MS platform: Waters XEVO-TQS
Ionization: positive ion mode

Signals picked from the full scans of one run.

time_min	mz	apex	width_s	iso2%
8.96	145.149	1.3e8	135	-
8.96	361.651	1.3e8	98	-
8.96	575.947	1.2e8	43	-
8.96	576.139	1.1e8	45	-
8.96	362.739	9.9e7	104	-
8.99	145.341	1.3e8	84	-
8.99	144.573	1.3e8	133	-
8.99	575.115	1.3e8	45	-
8.99	576.075	1.2e8	45	-
8.99	576.203	1.1e8	43	-
8.99	576.267	9.9e7	43	-
9.02	601.108	9.9e7	35	-
9.06	358.449	1.3e8	167	-
9.06	146.878	1.3e8	82	-
9.06	144.509	1.3e8	110	-
9.06	601.428	1.3e8	35	-
9.06	601.364	1.3e8	35	-
9.06	601.300	1.2e8	37	-
9.06	601.556	1.2e8	35	-
9.06	601.492	1.2e8	35	-
9.06	601.236	1.2e8	35	-
9.06	601.620	1.1e8	35	-
9.06	601.172	1.1e8	35	-
9.06	601.044	1.0e8	35	-
9.06	601.684	1.0e8	35	-
9.09	814.875	1.3e8	86	-
9.09	815.131	1.3e8	96	-
9.09	815.707	1.3e8	98	-
9.09	848.678	1.3e8	65	-
9.09	848.614	1.3e8	65	-
9.09	848.550	1.3e8	65	-
9.09	848.742	1.3e8	63	-
9.09	575.307	1.3e8	45	-
9.09	575.371	1.3e8	45	-
9.09	575.435	1.3e8	45	-
9.09	575.499	1.3e8	45	-
9.09	575.563	1.3e8	45	-
9.09	147.198	1.3e8	65	-
9.09	147.134	1.3e8	80	-
9.09	147.006	1.3e8	82	-
9.09	146.942	1.3e8	82	-
9.09	146.750	1.3e8	77	-
9.09	146.814	1.3e8	82	-
9.09	144.445	1.3e8	73	-
9.09	575.243	1.3e8	45	-
9.09	848.870	1.3e8	63	-
9.09	575.179	1.3e8	47	-
9.09	575.051	1.3e8	43	-
9.09	575.691	1.3e8	43	-
9.09	575.755	1.3e8	43	-
9.09	848.934	1.3e8	63	-
9.09	846.693	1.2e8	49	-
9.09	846.757	1.2e8	49	-
9.09	575.819	1.2e8	43	-
9.09	846.565	1.2e8	53	-
9.09	846.437	1.2e8	51	-
9.09	849.638	1.1e8	57	-
9.09	846.885	1.1e8	51	-
9.09	574.987	1.1e8	41	-
9.09	849.766	9.7e7	59	-
9.13	814.939	1.3e8	84	-
9.13	848.486	1.3e8	67	-
9.13	146.622	1.3e8	75	-
9.13	789.011	1.3e8	106	-
9.13	789.075	1.3e8	104	-
9.13	577.483	1.1e8	49	-
9.13	577.355	1.1e8	49	-
9.13	577.291	1.1e8	51	-
9.13	849.254	1.1e8	65	-
9.13	577.163	1.1e8	51	-
9.13	577.227	1.1e8	51	-
9.13	577.419	1.1e8	49	-
9.13	849.702	1.1e8	57	-
9.13	577.547	1.1e8	49	-
9.13	577.612	1.0e8	49	-
9.13	363.059	1.0e8	131	-
9.13	577.099	1.0e8	51	-
9.13	363.123	9.9e7	139	-
9.13	577.676	9.8e7	49	-
9.16	848.421	1.3e8	67	-
9.16	848.357	1.3e8	65	-
9.16	848.806	1.3e8	65	-
9.16	146.686	1.3e8	80	-
9.16	359.986	1.3e8	163	-
9.16	361.523	1.3e8	165	-
9.16	359.666	1.3e8	165	-
9.16	575.627	1.3e8	45	-
9.16	146.558	1.3e8	63	-
9.16	848.294	1.3e8	65	-
9.16	848.229	1.3e8	63	-
9.16	848.998	1.2e8	59	-
9.16	849.510	1.2e8	57	-
9.16	146.494	1.2e8	61	-
9.16	849.574	1.2e8	57	-
9.16	849.446	1.2e8	61	-
9.16	849.190	1.1e8	63	-
9.16	846.821	1.1e8	51	-
9.16	846.373	1.1e8	51	-
9.16	848.165	1.1e8	65	-
9.16	575.883	1.0e8	43	-
